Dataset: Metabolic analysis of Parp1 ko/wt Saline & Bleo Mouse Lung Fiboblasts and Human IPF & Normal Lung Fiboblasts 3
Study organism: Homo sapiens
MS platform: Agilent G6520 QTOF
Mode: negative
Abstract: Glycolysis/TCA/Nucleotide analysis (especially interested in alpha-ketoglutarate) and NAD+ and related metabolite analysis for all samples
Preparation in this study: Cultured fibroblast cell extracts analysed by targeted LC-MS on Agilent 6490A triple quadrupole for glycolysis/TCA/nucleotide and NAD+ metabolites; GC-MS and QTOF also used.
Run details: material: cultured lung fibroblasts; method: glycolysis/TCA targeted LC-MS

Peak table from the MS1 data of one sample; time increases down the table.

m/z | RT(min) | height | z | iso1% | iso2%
143.108 | 12.30 | 9.4e2 | - | - | -
131.079 | 12.30 | 8.7e2 | - | - | -
284.267 | 12.36 | 1.3e3 | - | - | -
387.024 | 12.36 | 1.2e3 | - | - | -
256.848 | 12.36 | 1.0e3 | - | - | -
179.052 | 12.36 | 6.4e2 | - | - | -
176.045 | 12.38 | 8.8e2 | - | - | -
255.107 | 12.38 | 8.0e2 | - | - | -
152.882 | 12.40 | 6.5e2 | - | - | -
204.970 | 12.40 | 6.3e2 | - | - | -
280.976 | 12.41 | 1.0e3 | - | - | -
200.889 | 12.41 | 9.2e2 | - | - | -
299.005 | 12.41 | 9.1e2 | - | - | -
304.856 | 12.41 | 7.3e2 | - | - | -
188.939 | 12.41 | 6.0e2 | - | - | -
281.245 | 12.43 | 1.1e3 | - | - | -
316.805 | 12.43 | 7.9e2 | - | - | -
287.141 | 12.43 | 7.5e2 | - | - | -
204.967 | 12.43 | 7.3e2 | - | - | -
303.001 | 12.43 | 6.6e2 | - | - | -
238.883 | 12.43 | 6.1e2 | - | - | -
116.071 | 12.46 | 7.6e2 | - | - | -
246.981 | 12.48 | 1.8e3 | - | - | -
256.853 | 12.48 | 1.0e3 | - | - | -
304.937 | 12.48 | 1.0e3 | - | - | -
171.133 | 12.48 | 9.9e2 | - | - | -
231.060 | 12.48 | 7.5e2 | - | - | -
246.898 | 12.48 | 6.3e2 | - | - | -
286.970 | 12.48 | 6.3e2 | - | - | -
280.894 | 12.50 | 8.5e2 | - | - | -
171.021 | 12.50 | 6.0e2 | - | - | -
240.881 | 12.50 | 5.8e2 | - | - | -
94.979 | 12.51 | 6.9e2 | - | - | -
129.090 | 12.51 | 6.4e2 | - | - | -
151.054 | 12.53 | 1.8e3 | - | - | -
198.969 | 12.53 | 9.4e2 | - | - | -
410.984 | 12.53 | 7.0e2 | - | - | -
427.012 | 12.53 | 6.2e2 | - | - | -
196.054 | 12.55 | 1.7e3 | - | - | -
246.979 | 12.55 | 1.6e3 | - | - | -
